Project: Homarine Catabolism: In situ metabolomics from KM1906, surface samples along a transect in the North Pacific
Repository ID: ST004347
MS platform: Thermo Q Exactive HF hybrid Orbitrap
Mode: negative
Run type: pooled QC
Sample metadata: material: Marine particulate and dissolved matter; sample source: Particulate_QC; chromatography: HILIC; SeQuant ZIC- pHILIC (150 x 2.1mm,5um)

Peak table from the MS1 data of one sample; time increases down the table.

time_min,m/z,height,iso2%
12.88,122.966,2.1e5,-
12.88,276.932,5.8e4,-
12.89,301.163,2.8e5,-
12.89,82.005,2.1e5,-
12.89,120.021,1.4e5,-
12.91,191.056,6.0e4,-
12.92,243.018,2.8e5,-
12.92,137.023,8.9e4,-
12.94,91.029,4.0e5,-
12.94,120.056,2.4e5,-
12.94,136.051,2.4e5,-
12.94,92.024,2.4e5,-
12.94,82.029,2.2e5,-
12.94,134.035,2.0e5,-
12.94,130.040,1.8e5,-
12.94,131.035,1.6e5,-
12.94,66.008,1.6e5,-
12.94,105.045,1.6e5,-
12.94,107.043,1.5e5,-
12.94,122.035,1.5e5,-
12.94,133.051,1.3e5,-
12.94,95.024,1.2e5,-
12.94,186.078,1.2e5,-
12.94,110.035,1.2e5,-
12.94,147.067,1.2e5,-
12.94,162.066,1.1e5,-
12.94,124.051,1.0e5,-
12.94,416.962,9.4e4,-
12.94,177.077,8.9e4,-
12.94,173.082,6.8e4,-
12.94,227.202,6.8e4,-
12.94,173.961,6.5e4,-
12.94,144.056,6.4e4,-
12.94,90.009,6.4e4,-
12.94,157.086,5.5e4,-
12.96,93.033,3.2e5,-
12.96,145.051,2.7e5,-
12.96,61.017,2.4e5,-
12.96,322.044,9.6e4,-
12.96,212.235,8.9e4,-
